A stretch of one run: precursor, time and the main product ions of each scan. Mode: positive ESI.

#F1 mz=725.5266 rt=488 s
{"moz": [115.0773, 124.0763, 133.0856, 134.0854, 144.0732, 173.1648, 177.1111, 199.1242, 228.1324, 294.1949, 311.2938, 328.2458, 333.1928, 367.2710, 377.2210, 421.2391, 525.8246, 604.2173, 649.0974, 717.0039, 718.0032, 721.5530, 723.0148, 723.2523, 723.3459, 723.5585, 725.5208], "int": [32, 32, 194, 57, 58, 39, 90, 31, 38, 42, 46, 31, 47, 31, 32, 51, 31, 35, 31, 36, 30, 42, 32, 32, 32, 54, 999]}

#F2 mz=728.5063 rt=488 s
{"moz": [102.0693, 111.0837, 117.0929, 133.0858, 134.0762, 146.0908, 177.1125, 205.1618, 210.1139, 224.0835, 283.1747, 289.1646, 324.2848, 348.9536, 373.2735, 421.2325, 436.2106, 684.3883, 707.8085, 717.0242, 720.1492, 724.0974, 725.0171, 725.5173, 726.0229, 726.1787, 726.5246, 728.5034], "int": [73, 109, 113, 243, 76, 87, 138, 76, 102, 91, 76, 87, 84, 80, 76, 102, 76, 94, 91, 196, 94, 94, 76, 999, 690, 76, 487, 803]}

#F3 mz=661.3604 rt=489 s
{"moz": [107.0845, 107.9648, 142.9401, 195.0573, 199.1241, 221.0740, 239.0866, 240.0910, 243.1206, 265.0995, 283.1116, 341.3448, 449.3351, 469.3467, 507.3912, 540.8381, 541.4045, 542.4088, 557.4096, 581.4095, 581.4924, 582.3959, 582.4828, 616.9409, 657.1047, 658.4508, 659.4725, 661.3572], "int": [17, 26, 26, 23, 29, 21, 54, 23, 28, 49, 23, 16, 22, 17, 20, 16, 100, 113, 25, 32, 22, 24, 37, 19, 18, 16, 51, 999]}

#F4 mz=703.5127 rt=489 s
{"moz": [111.0732, 117.0885, 133.0852, 141.1600, 144.0792, 146.0943, 155.1014, 175.0949, 177.1122, 199.1297, 221.1352, 249.1460, 297.3122, 365.1334, 377.2258, 603.4489, 617.3297, 634.8917, 673.9324, 694.9879, 695.4836, 697.4637, 699.9796, 700.1437, 700.4798, 701.4001, 701.7702, 703.5062], "int": [28, 35, 132, 44, 28, 29, 66, 29, 76, 28, 37, 28, 29, 37, 28, 78, 31, 30, 28, 53, 56, 38, 31, 28, 39, 30, 33, 999]}

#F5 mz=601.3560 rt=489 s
{"moz": [121.0642, 133.0262, 135.0448, 161.0585, 161.0958, 162.0639, 177.1114, 189.0545, 210.1237, 215.1048, 217.1090, 221.1350, 241.0954, 256.1097, 257.1084, 264.1169, 282.1601, 295.0960, 296.0984, 314.8312, 321.1521, 363.1447, 444.2199, 471.2156, 472.2186, 473.2221, 580.5271, 598.4464], "int": [139, 82, 590, 217, 156, 107, 174, 725, 82, 352, 85, 89, 89, 281, 156, 92, 89, 487, 89, 82, 377, 114, 82, 999, 213, 85, 85, 100]}

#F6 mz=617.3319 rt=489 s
{"moz": [117.0951, 149.1294, 152.0302, 177.1087, 187.1126, 187.1480, 195.0577, 213.0416, 236.1523, 263.1711, 327.2057, 338.8919, 343.3180, 351.2786, 418.1924, 449.3263, 450.2867, 455.2957, 480.8041, 497.3732, 505.3438, 537.4324, 538.4683, 565.9377, 575.4319, 609.9534, 615.4378, 617.3312], "int": [111, 66, 70, 66, 66, 70, 73, 70, 89, 73, 70, 66, 66, 66, 76, 92, 73, 82, 82, 117, 82, 250, 95, 66, 76, 82, 85, 999]}

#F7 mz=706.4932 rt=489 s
{"moz": [133.0872, 202.1599, 221.1438, 233.1464, 261.8311, 287.1311, 297.1896, 309.1926, 313.1789, 316.2474, 333.1867, 545.9036, 623.3524, 682.2521, 694.9920, 695.4874, 697.0328, 697.4782, 701.3713, 703.3493, 703.4147, 703.5075, 704.0047, 704.5057, 706.4893], "int": [97, 43, 43, 43, 43, 46, 44, 51, 43, 51, 58, 43, 51, 46, 69, 122, 44, 43, 53, 60, 74, 999, 755, 315, 684]}

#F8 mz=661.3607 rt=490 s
{"moz": [117.0908, 133.0868, 142.9375, 151.0340, 186.1240, 195.0630, 210.1102, 221.0729, 227.1235, 254.1405, 265.1053, 283.1199, 353.2190, 524.8304, 541.4091, 542.4086, 557.4064, 581.4014, 582.4927, 642.9749, 650.9664, 651.4740, 651.9624, 653.4536, 653.9474, 654.4526, 659.4777, 661.3583], "int": [21, 60, 26, 44, 29, 21, 22, 26, 21, 23, 28, 25, 28, 24, 138, 41, 44, 23, 21, 24, 54, 29, 38, 39, 23, 21, 151, 999]}

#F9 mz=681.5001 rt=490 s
{"moz": [117.0911, 124.0775, 131.0683, 133.0858, 134.0910, 144.0750, 146.0967, 166.0889, 177.1142, 199.1353, 221.1362, 297.3175, 365.1299, 399.2780, 421.2519, 559.4137, 581.4539, 598.4911, 599.4863, 600.4907, 603.4462, 604.4473, 605.4380, 672.9870, 673.4808, 678.3312, 679.3394, 681.4953], "int": [53, 28, 48, 118, 29, 59, 41, 25, 71, 45, 31, 27, 29, 26, 27, 123, 25, 44, 41, 32, 226, 64, 34, 52, 46, 38, 54, 999]}

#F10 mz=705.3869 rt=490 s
{"moz": [142.9384, 151.0390, 177.1140, 239.0872, 243.1200, 283.1662, 310.1289, 327.1373, 333.7836, 361.2628, 371.0833, 377.8081, 402.3229, 405.2894, 450.3079, 585.4323, 586.4418, 587.4305, 601.4318, 608.5009, 676.2312, 686.9936, 694.9919, 695.4981, 697.9492, 702.9313, 703.5095, 705.3821], "int": [35, 30, 43, 84, 39, 46, 27, 27, 27, 33, 27, 28, 30, 67, 27, 181, 71, 55, 58, 27, 29, 28, 103, 42, 29, 29, 91, 999]}

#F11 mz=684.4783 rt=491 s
{"moz": [111.1164, 117.0956, 124.0825, 131.0720, 133.0858, 149.0566, 177.1124, 221.1414, 333.1908, 547.3245, 559.4141, 560.4188, 561.4210, 603.4461, 604.4428, 605.4508, 639.3693, 640.3689, 641.3755, 672.1272, 672.9833, 673.4883, 673.9938, 675.4686, 681.4937, 681.9959, 682.4985, 684.4775], "int": [35, 38, 90, 41, 130, 36, 95, 56, 72, 38, 116, 93, 65, 581, 156, 55, 52, 38, 36, 39, 51, 90, 48, 49, 840, 999, 485, 362]}

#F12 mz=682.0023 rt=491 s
{"moz": [133.0850, 177.1138, 178.1183, 221.1350, 222.1434, 328.1990, 495.2783, 559.4167, 560.4302, 582.4907, 598.4867, 599.4916, 600.4914, 603.4440, 604.4446, 605.4543, 610.2188, 634.4589, 639.3661, 662.4324, 672.9936, 673.4728, 678.3401, 678.4677, 679.3354, 679.4725, 680.3373, 681.9962], "int": [130, 126, 60, 52, 42, 34, 34, 232, 95, 62, 298, 120, 93, 999, 277, 73, 36, 34, 33, 33, 47, 32, 90, 33, 56, 39, 41, 383]}

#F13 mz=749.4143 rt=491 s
{"moz": [115.1102, 173.1538, 214.1595, 215.1595, 231.1928, 233.1740, 243.1666, 261.2068, 269.7181, 272.2011, 291.2066, 298.7397, 299.2405, 356.8078, 386.8042, 405.3083, 463.3661, 557.3298, 629.4548, 630.4633, 648.4786, 649.4730, 650.4576, 662.3624, 663.3397, 675.4561, 743.0463, 749.4119], "int": [74, 201, 62, 48, 104, 78, 54, 48, 70, 46, 42, 56, 77, 42, 42, 69, 45, 50, 283, 56, 174, 142, 48, 54, 50, 51, 69, 999]}

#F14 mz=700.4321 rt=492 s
{"moz": [105.0391, 117.0693, 142.9369, 154.0076, 189.0459, 213.1839, 221.0759, 309.1984, 339.7160, 358.3116, 361.2773, 364.8708, 375.1774, 382.9227, 428.1471, 541.3936, 541.4363, 559.4348, 575.3799, 585.4321, 601.4084, 603.4438, 604.4486, 605.4520, 619.4197, 620.4191, 658.4868, 697.4960], "int": [29, 36, 36, 36, 35, 32, 45, 42, 37, 28, 33, 28, 28, 28, 28, 49, 31, 42, 33, 287, 32, 999, 413, 110, 90, 55, 35, 42]}

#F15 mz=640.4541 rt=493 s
{"moz": [102.0645, 111.1173, 117.0904, 124.0801, 133.0854, 144.0793, 146.0933, 177.1118, 199.1270, 265.1682, 341.3432, 377.2082, 385.3619, 421.2426, 443.3109, 455.2917, 559.4174, 560.4237, 628.9603, 629.4562, 629.9540, 630.4502, 631.4365, 631.9355, 637.4679, 637.9725, 638.4723, 640.4470], "int": [38, 26, 44, 51, 123, 34, 35, 58, 34, 36, 27, 31, 28, 44, 29, 28, 491, 207, 92, 67, 47, 32, 29, 55, 935, 999, 497, 564]}

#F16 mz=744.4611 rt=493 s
{"moz": [115.1111, 173.1528, 214.1559, 227.1989, 231.2000, 233.1739, 261.1978, 272.1983, 309.1354, 347.2845, 417.2383, 452.8641, 548.4105, 604.4649, 629.4584, 630.4393, 643.5164, 647.4689, 648.4731, 649.4700, 661.3733, 663.4371, 664.4387, 699.5076, 728.4401, 740.5384, 741.5610, 742.4797], "int": [42, 28, 22, 32, 48, 78, 22, 24, 27, 31, 22, 24, 23, 30, 147, 22, 54, 999, 557, 105, 43, 25, 23, 23, 23, 25, 39, 28]}

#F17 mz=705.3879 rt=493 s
{"moz": [142.9397, 177.1141, 195.0607, 212.9807, 239.0855, 243.1177, 265.1030, 278.2648, 283.1129, 309.1260, 327.1385, 371.1615, 405.2990, 497.3711, 541.4032, 585.4322, 586.4375, 587.4349, 603.4441, 604.4514, 605.4482, 619.3879, 625.4306, 625.4857, 626.5013, 627.5074, 702.5090, 705.3831], "int": [24, 7, 11, 7, 24, 10, 24, 7, 13, 10, 9, 7, 13, 8, 10, 159, 62, 15, 11, 12, 14, 7, 9, 14, 8, 9, 7, 999]}

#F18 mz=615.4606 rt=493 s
{"moz": [102.0668, 113.0594, 113.1319, 117.0881, 133.0847, 134.0878, 141.1115, 161.1271, 166.0924, 177.1143, 191.1785, 221.1368, 329.2562, 385.3658, 429.2790, 538.4419, 606.9449, 607.4459, 607.9454, 608.4548, 609.4275, 609.9219, 610.4322, 613.4005, 613.4480, 615.4561], "int": [35, 27, 16, 24, 128, 31, 17, 19, 18, 71, 17, 23, 20, 21, 17, 17, 73, 31, 27, 29, 38, 19, 24, 17, 30, 999]}

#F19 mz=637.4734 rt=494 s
{"moz": [94.0732, 117.0899, 133.0858, 144.0732, 146.0914, 164.1112, 166.0910, 177.1130, 258.2436, 293.2068, 297.2514, 311.3041, 330.1830, 377.2119, 395.3784, 419.2176, 539.4289, 554.4677, 555.4609, 559.4173, 560.4182, 601.4429, 608.9769, 619.3681, 628.9641, 629.4528, 635.4333, 637.4700], "int": [30, 27, 175, 34, 37, 32, 33, 77, 28, 31, 35, 41, 30, 35, 27, 39, 28, 143, 37, 357, 67, 44, 28, 28, 84, 67, 50, 999]}

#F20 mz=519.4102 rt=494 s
{"moz": [115.1118, 117.0898, 173.1527, 174.1562, 175.1333, 214.1539, 231.1945, 233.1730, 243.1748, 269.7192, 270.2244, 272.1959, 289.2343, 290.2341, 298.7429, 301.2207, 311.2963, 327.7592, 348.2818, 502.8804, 510.8921, 511.3939, 511.8938, 512.4035, 513.3704, 513.8719, 514.3746, 519.4062], "int": [205, 130, 392, 80, 76, 101, 95, 124, 130, 130, 111, 89, 76, 70, 147, 67, 95, 103, 66, 59, 999, 673, 207, 67, 348, 239, 77, 804]}

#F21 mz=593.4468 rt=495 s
{"moz": [95.0864, 102.0661, 124.0781, 133.0850, 146.0920, 155.0999, 177.1112, 221.1425, 283.1795, 320.1840, 377.2185, 423.3078, 515.3723, 569.3091, 584.9257, 585.4271, 585.9343, 586.4359, 587.4070, 587.9092, 590.3838, 591.4169, 593.4426], "int": [18, 46, 20, 79, 19, 17, 40, 27, 20, 18, 37, 25, 22, 21, 143, 107, 35, 23, 69, 28, 18, 23, 999]}

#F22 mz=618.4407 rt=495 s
{"moz": [129.0549, 133.0859, 177.1112, 199.1353, 221.1366, 227.1174, 240.1469, 274.1920, 311.2011, 333.1874, 421.2522, 435.2227, 452.8088, 481.0743, 585.9382, 587.3973, 606.9398, 607.4431, 607.5105, 607.9489, 609.4237, 609.9244, 613.1295, 615.4543, 615.6478, 615.9543, 616.4581, 618.4342], "int": [50, 145, 131, 50, 64, 50, 50, 52, 66, 81, 56, 50, 50, 66, 50, 48, 201, 231, 50, 98, 66, 66, 48, 764, 73, 999, 544, 687]}

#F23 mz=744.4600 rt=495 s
{"moz": [115.1165, 147.0801, 173.1517, 174.1551, 177.1166, 199.1679, 227.2011, 228.2036, 231.1950, 233.0796, 233.1729, 239.0837, 287.1512, 301.2408, 309.1305, 336.2143, 405.3283, 471.2437, 481.2749, 567.3527, 585.4409, 629.4573, 647.4688, 648.4726, 649.4767, 650.4738, 663.4478, 742.1789], "int": [51, 40, 61, 58, 40, 40, 126, 74, 65, 42, 79, 42, 60, 51, 63, 44, 68, 42, 46, 44, 46, 110, 999, 335, 116, 56, 58, 44]}

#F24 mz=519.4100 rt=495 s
{"moz": [115.1112, 117.0911, 173.1540, 174.1575, 175.1318, 214.1548, 231.1967, 233.1764, 243.1763, 269.7184, 270.2209, 272.1960, 289.2362, 291.2136, 298.7408, 301.2169, 327.7586, 330.2375, 347.2793, 405.3213, 510.8918, 511.3926, 511.8949, 512.3960, 513.3702, 513.8694, 514.3754, 519.4045], "int": [273, 92, 315, 53, 67, 102, 123, 80, 57, 128, 72, 68, 84, 47, 96, 78, 76, 48, 46, 45, 999, 513, 146, 70, 339, 180, 47, 636]}

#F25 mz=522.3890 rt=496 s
{"moz": [115.1115, 117.0911, 173.1529, 174.1555, 214.1557, 231.1943, 233.1750, 241.2010, 243.1751, 269.7175, 270.2212, 272.1972, 272.6996, 289.2329, 298.7406, 299.2451, 301.2197, 510.8928, 511.3932, 511.8953, 512.3937, 513.3688, 513.8737, 514.3746, 519.4041, 519.9059, 520.4078, 522.3840], "int": [330, 152, 701, 108, 241, 244, 213, 105, 130, 110, 89, 147, 83, 85, 106, 112, 111, 582, 720, 252, 102, 564, 368, 151, 420, 550, 232, 999]}

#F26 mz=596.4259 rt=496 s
{"moz": [102.0672, 133.0869, 135.1234, 144.0789, 177.1114, 199.0921, 243.1199, 253.2866, 283.1762, 289.1593, 331.1686, 421.2373, 458.7880, 465.0665, 574.0037, 576.4243, 584.9321, 585.4307, 585.9365, 586.4331, 587.4088, 587.9014, 588.4004, 593.4418, 593.8740, 593.9463, 594.4452, 596.4214], "int": [45, 134, 47, 41, 66, 39, 44, 63, 41, 41, 41, 39, 60, 39, 41, 45, 283, 267, 153, 53, 83, 127, 54, 999, 47, 879, 640, 801]}

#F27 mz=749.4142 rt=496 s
{"moz": [101.0953, 115.1139, 117.0920, 133.0812, 173.1528, 227.1949, 255.1886, 269.7193, 272.1957, 283.1005, 289.2403, 298.7359, 301.7310, 309.1241, 405.3158, 443.8382, 585.4406, 629.4614, 630.4600, 648.4710, 649.4753, 650.4926, 669.4305, 743.5567, 744.0565, 746.5275, 747.4692, 749.4103], "int": [54, 33, 31, 46, 109, 41, 33, 106, 46, 39, 33, 59, 43, 37, 42, 33, 35, 381, 150, 74, 60, 37, 42, 49, 41, 43, 42, 999]}

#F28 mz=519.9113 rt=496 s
{"moz": [115.1119, 117.0911, 173.1534, 174.1561, 175.1338, 214.1561, 231.1970, 233.1733, 241.2000, 243.1787, 269.7182, 272.1944, 272.6993, 289.2343, 298.7393, 299.2408, 327.7633, 347.2792, 385.7913, 405.3192, 510.8917, 511.3917, 511.8957, 512.3907, 513.3689, 513.8727, 514.3717, 519.9069], "int": [233, 148, 404, 77, 64, 148, 165, 138, 106, 181, 174, 85, 54, 75, 146, 62, 90, 68, 45, 76, 999, 615, 235, 52, 503, 259, 64, 539]}

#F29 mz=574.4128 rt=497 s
{"moz": [102.0665, 133.0859, 177.1095, 221.1424, 297.3130, 314.2529, 333.1957, 386.3711, 436.7824, 507.3752, 513.3677, 539.5048, 554.9054, 557.4043, 562.9161, 563.4199, 563.9193, 564.4265, 565.3975, 565.8956, 566.4011, 569.2924, 569.3212, 571.4291, 571.9321, 572.4298, 572.5137, 574.4088], "int": [49, 148, 47, 64, 51, 30, 48, 34, 86, 33, 41, 31, 49, 30, 313, 296, 135, 30, 181, 176, 44, 35, 35, 872, 866, 530, 34, 999]}

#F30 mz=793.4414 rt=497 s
{"moz": [137.1299, 141.0148, 142.9372, 158.9665, 200.0932, 313.1894, 333.1555, 371.2518, 378.1946, 396.7394, 407.1505, 449.3337, 468.3522, 521.4387, 523.4748, 526.4264, 563.5375, 673.4842, 674.4905, 675.4832, 691.4947, 692.5049, 693.5200, 694.4807, 706.6556, 790.9824, 791.5626, 793.4364], "int": [45, 40, 36, 38, 38, 38, 38, 40, 38, 43, 43, 52, 43, 60, 43, 38, 41, 263, 119, 69, 52, 57, 88, 52, 38, 45, 50, 999]}

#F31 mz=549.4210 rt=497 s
{"moz": [115.9640, 124.0815, 133.0858, 177.1176, 247.2010, 267.1173, 274.1788, 377.2172, 414.7667, 417.7533, 467.1440, 469.3596, 521.3843, 525.2866, 538.3211, 539.5026, 539.9985, 540.9017, 541.4044, 541.9160, 542.9160, 543.3775, 543.8902, 544.4041, 547.3181, 547.4242, 547.7922, 549.4158], "int": [66, 86, 62, 106, 52, 39, 47, 47, 55, 42, 42, 40, 44, 45, 42, 67, 45, 496, 379, 141, 40, 121, 44, 49, 44, 74, 45, 999]}

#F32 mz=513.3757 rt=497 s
{"moz": [115.1106, 117.0911, 118.0935, 173.1528, 174.1567, 175.1325, 176.1404, 185.1338, 231.1955, 232.1949, 233.1734, 234.1761, 243.1749, 249.2088, 272.1950, 289.2315, 291.2133, 311.2226, 313.2025, 347.2816, 371.2402, 405.3231, 407.2967, 429.2796, 463.3564, 465.3416, 466.3583, 511.3940], "int": [486, 333, 79, 999, 272, 308, 93, 187, 479, 136, 365, 97, 112, 78, 66, 115, 91, 89, 66, 180, 115, 89, 66, 74, 97, 78, 66, 68]}

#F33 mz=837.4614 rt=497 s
{"moz": [127.1243, 139.0034, 157.1270, 199.1017, 235.1329, 266.2635, 277.2159, 287.2018, 301.2166, 308.2340, 397.0166, 417.1805, 425.3007, 504.3207, 543.2960, 717.5112, 718.5043, 719.5010, 734.5239, 735.5284, 736.5234, 737.5198, 738.5411, 749.4036, 757.5518, 795.7255, 835.5761, 837.4643], "int": [76, 54, 57, 60, 60, 54, 57, 73, 65, 60, 54, 57, 60, 54, 60, 191, 128, 57, 82, 131, 136, 128, 82, 73, 54, 60, 73, 999]}

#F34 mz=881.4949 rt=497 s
{"moz": [151.1440, 173.1543, 175.1318, 191.1015, 231.1561, 253.0146, 263.0872, 279.9169, 307.2226, 365.2771, 387.2100, 423.3349, 427.3033, 497.3531, 681.7588, 761.5313, 761.6025, 762.5305, 779.5404, 780.5593, 781.5489, 782.5344, 793.4586, 842.0260, 871.0778, 878.5817, 879.1824, 881.4871], "int": [71, 85, 71, 71, 74, 78, 78, 71, 97, 78, 78, 74, 74, 82, 85, 186, 74, 85, 160, 156, 82, 78, 89, 78, 74, 89, 74, 999]}

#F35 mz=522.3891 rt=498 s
{"moz": [115.1122, 117.0911, 173.1532, 174.1581, 175.1330, 214.1560, 231.1962, 233.1727, 243.1761, 269.7187, 270.2228, 272.1974, 272.6968, 289.2349, 298.7400, 301.2174, 327.7589, 330.2389, 510.8920, 511.3925, 511.8937, 513.3688, 513.8701, 514.3702, 519.4039, 519.9060, 520.4077, 522.3849], "int": [313, 97, 669, 100, 74, 196, 289, 79, 187, 132, 82, 187, 82, 107, 76, 100, 80, 91, 600, 609, 199, 659, 368, 105, 446, 426, 180, 999]}

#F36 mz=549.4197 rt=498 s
{"moz": [102.0677, 117.0912, 124.0780, 133.0857, 177.1117, 318.2090, 341.3059, 358.2737, 375.1956, 377.2053, 406.2546, 414.7625, 417.2386, 519.3955, 525.2744, 527.2933, 532.3867, 540.9015, 541.4042, 541.9091, 542.4088, 543.3788, 543.8789, 544.3702, 547.3777, 547.4235, 549.4160], "int": [47, 28, 26, 157, 33, 20, 22, 27, 20, 40, 29, 71, 26, 23, 42, 21, 38, 316, 195, 98, 28, 158, 120, 22, 25, 21, 999]}

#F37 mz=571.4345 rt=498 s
{"moz": [102.0639, 124.0784, 125.0970, 133.0849, 141.1139, 262.1302, 290.7233, 311.2957, 343.2223, 444.3283, 445.3221, 479.2880, 485.8216, 533.4470, 539.9875, 541.3955, 541.9296, 548.5117, 554.9194, 555.4957, 561.4014, 562.9133, 563.4169, 563.6082, 569.0634, 569.3665, 569.4207, 571.4262], "int": [75, 67, 80, 168, 64, 72, 64, 67, 85, 69, 64, 61, 64, 77, 67, 130, 64, 67, 72, 77, 67, 130, 205, 67, 72, 101, 91, 999]}

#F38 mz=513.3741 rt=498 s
{"moz": [115.0734, 115.1121, 116.1133, 117.0919, 145.1239, 159.1359, 173.1529, 174.1585, 175.1352, 176.1363, 185.1341, 193.1448, 214.1556, 231.1937, 232.2037, 233.1732, 234.1780, 243.1764, 289.2378, 290.2385, 291.2112, 349.2524, 366.2783, 371.2348, 405.3260, 427.2992, 445.3205, 511.3963], "int": [161, 551, 76, 367, 104, 81, 999, 221, 298, 97, 201, 95, 201, 438, 127, 242, 72, 157, 122, 136, 164, 90, 90, 88, 83, 81, 104, 115]}

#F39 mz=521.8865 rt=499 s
{"moz": [115.1111, 117.0911, 173.1531, 175.1299, 185.1341, 214.1563, 231.1959, 233.1746, 243.1760, 269.7194, 270.2189, 272.1998, 272.7001, 289.2375, 298.7413, 301.2175, 330.2419, 347.2781, 510.8920, 511.3926, 511.8963, 512.3936, 513.3701, 513.8698, 514.3749, 519.4033, 519.9047, 521.8817], "int": [159, 135, 393, 58, 58, 113, 153, 82, 185, 83, 52, 102, 76, 67, 105, 57, 58, 62, 679, 396, 150, 52, 433, 241, 136, 522, 278, 999]}

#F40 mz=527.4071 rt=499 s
{"moz": [102.0671, 133.0847, 177.1107, 222.1353, 229.1408, 273.1657, 377.2113, 384.2399, 384.7357, 392.7441, 393.2476, 493.3865, 510.3766, 518.8877, 519.3885, 519.8896, 520.4018, 521.3657, 521.8660, 522.3523, 524.3604, 524.4902, 524.7352, 524.8637, 525.2793, 525.3614, 525.8688, 527.4041], "int": [65, 111, 74, 32, 31, 27, 25, 45, 25, 66, 74, 25, 33, 486, 381, 197, 32, 183, 104, 53, 319, 27, 24, 358, 32, 142, 48, 999]}

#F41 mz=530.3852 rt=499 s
{"moz": [102.0684, 124.0797, 133.0863, 177.1130, 178.1129, 221.1368, 254.1422, 287.1767, 334.1904, 355.7881, 377.2160, 384.2386, 392.7486, 474.8629, 499.3533, 518.8915, 519.3910, 519.8929, 520.3915, 521.3679, 521.8680, 522.3704, 522.8730, 525.2811, 527.4028, 527.9032, 528.4047, 530.3801], "int": [80, 92, 154, 125, 92, 96, 80, 68, 65, 58, 67, 110, 128, 63, 75, 583, 614, 334, 70, 272, 250, 87, 65, 91, 920, 715, 503, 999]}

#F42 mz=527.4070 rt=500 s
{"moz": [102.0686, 124.0783, 133.0868, 177.1123, 229.1459, 265.1633, 384.2290, 385.3738, 392.7452, 395.2229, 481.2632, 493.3864, 494.3923, 518.8289, 518.8885, 519.3915, 519.8882, 520.3925, 520.9044, 521.3643, 521.8701, 522.3663, 524.3591, 524.4179, 524.8605, 525.3652, 525.8578, 527.3996], "int": [50, 30, 96, 46, 32, 23, 28, 29, 40, 42, 26, 51, 26, 25, 496, 328, 143, 75, 37, 199, 101, 37, 151, 30, 199, 72, 49, 999]}

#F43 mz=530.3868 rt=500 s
{"moz": [124.0821, 133.0883, 177.1106, 221.1347, 229.1445, 252.1612, 275.1506, 309.1927, 339.2909, 340.2959, 341.3530, 377.2070, 384.2360, 392.7391, 395.2242, 499.3523, 510.3751, 518.8884, 519.3882, 519.8891, 520.3900, 521.3668, 521.8683, 522.3733, 526.2936, 527.4052, 527.9018, 528.4067], "int": [105, 105, 73, 134, 189, 102, 73, 82, 82, 77, 77, 93, 77, 100, 102, 89, 77, 567, 426, 241, 80, 448, 335, 98, 77, 999, 715, 369]}

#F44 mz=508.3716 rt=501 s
{"moz": [107.0864, 115.1134, 117.0901, 133.0848, 173.1519, 177.1093, 243.1618, 265.1644, 269.7166, 295.6899, 341.3376, 362.2220, 370.7344, 373.2110, 377.2108, 488.3729, 493.3819, 496.8770, 497.3755, 497.8782, 498.3749, 499.3535, 499.8533, 500.3574, 505.3876, 505.8909, 506.3930, 508.3712], "int": [58, 68, 62, 115, 100, 79, 58, 61, 71, 60, 64, 116, 103, 122, 80, 71, 57, 620, 671, 388, 184, 543, 201, 137, 810, 540, 233, 999]}

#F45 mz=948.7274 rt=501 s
{"moz": [125.0636, 131.0704, 133.0868, 145.0472, 173.1568, 177.1122, 186.0208, 269.1813, 295.2185, 310.2010, 311.3027, 311.7378, 353.2262, 507.4462, 531.1855, 578.5596, 666.7000, 762.3158, 824.9670, 855.5098, 931.6962, 932.7061, 933.6787, 945.6514, 946.6927, 947.1586, 948.7170], "int": [29, 32, 28, 29, 29, 51, 32, 31, 31, 37, 29, 41, 58, 29, 29, 29, 29, 38, 35, 29, 54, 58, 20, 20, 38, 32, 999]}

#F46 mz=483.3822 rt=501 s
{"moz": [133.0881, 169.1901, 179.1252, 188.1065, 230.1475, 233.1371, 295.6936, 340.2074, 341.2418, 342.3415, 348.7180, 352.2031, 358.2676, 380.2926, 400.3113, 432.2827, 452.8425, 466.3472, 474.8640, 475.3626, 475.8685, 476.3688, 477.3387, 477.8400, 478.3398, 481.2603, 481.3628, 483.3763], "int": [168, 91, 77, 98, 98, 109, 84, 77, 95, 88, 84, 81, 88, 91, 88, 81, 112, 91, 687, 389, 147, 168, 526, 186, 200, 98, 252, 999]}

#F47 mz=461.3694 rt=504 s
{"moz": [107.0989, 128.1485, 133.0881, 134.0900, 135.1149, 161.1321, 168.1058, 198.2245, 217.1909, 223.1232, 234.0792, 318.1949, 318.7012, 327.2019, 329.1879, 329.2189, 341.3484, 417.9199, 441.3662, 442.3441, 443.3763, 445.0076, 452.8501, 453.3479, 454.3519, 455.3300, 455.8254, 461.3708], "int": [121, 96, 92, 92, 88, 96, 92, 92, 92, 125, 146, 313, 100, 109, 142, 88, 155, 109, 117, 92, 96, 105, 999, 234, 196, 573, 297, 142]}

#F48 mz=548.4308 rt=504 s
{"moz": [115.1136, 117.0912, 173.1528, 175.1310, 185.1299, 231.1952, 233.1750, 243.1764, 269.7179, 298.7383, 299.7473, 327.7650, 330.2425, 347.2787, 385.7951, 388.2827, 399.2620, 531.3958, 539.4869, 539.9131, 540.4116, 540.9141, 541.4110, 542.3895, 542.8900, 545.3727, 546.3843, 548.4271], "int": [87, 126, 166, 59, 72, 94, 72, 84, 107, 52, 93, 77, 72, 72, 72, 72, 56, 56, 72, 462, 341, 117, 61, 159, 200, 70, 68, 999]}

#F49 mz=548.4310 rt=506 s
{"moz": [115.1118, 117.0927, 173.1531, 175.1311, 214.1565, 231.1941, 233.1729, 243.1737, 269.7196, 270.2272, 270.7227, 272.1964, 289.2364, 291.2153, 298.7392, 299.2390, 327.7571, 328.2626, 347.2789, 356.7810, 385.8076, 539.9131, 540.4136, 540.9133, 541.4196, 542.3912, 542.8910, 548.4268], "int": [187, 122, 270, 58, 78, 135, 93, 106, 199, 52, 49, 107, 77, 49, 56, 82, 57, 50, 44, 52, 50, 789, 476, 226, 51, 277, 204, 999]}

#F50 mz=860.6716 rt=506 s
{"moz": [108.0847, 111.1128, 117.0930, 119.0849, 133.0848, 173.1518, 177.1128, 221.9488, 241.1988, 283.2516, 385.3530, 413.2541, 427.2836, 465.3721, 466.3925, 467.4365, 469.3012, 471.2224, 592.3712, 610.0421, 623.5165, 731.1013, 843.6414, 844.6483, 845.6422, 846.4283, 858.5925, 860.6648], "int": [28, 30, 38, 25, 49, 26, 45, 25, 26, 50, 31, 41, 28, 26, 32, 27, 48, 26, 30, 28, 38, 30, 247, 47, 27, 27, 31, 999]}

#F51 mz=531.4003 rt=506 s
{"moz": [105.0738, 112.0870, 115.0751, 115.1133, 117.0931, 118.0955, 140.9228, 141.1127, 161.1347, 171.1068, 173.1525, 174.1395, 175.1337, 203.1733, 233.1718, 255.2269, 262.7070, 286.2089, 289.2136, 291.2144, 299.2566, 329.2119, 349.2477, 393.3019, 511.2292, 523.3839, 529.4737, 531.3942], "int": [73, 152, 73, 159, 279, 73, 70, 999, 67, 86, 358, 82, 168, 76, 165, 86, 76, 70, 86, 76, 73, 67, 95, 114, 73, 89, 89, 124]}

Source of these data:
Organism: Homo sapiens
Acquired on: maXis
Study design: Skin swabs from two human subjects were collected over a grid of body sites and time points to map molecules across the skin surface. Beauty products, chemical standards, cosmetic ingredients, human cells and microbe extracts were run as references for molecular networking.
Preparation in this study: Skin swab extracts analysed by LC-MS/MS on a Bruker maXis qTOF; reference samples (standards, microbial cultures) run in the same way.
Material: skin swab
Project: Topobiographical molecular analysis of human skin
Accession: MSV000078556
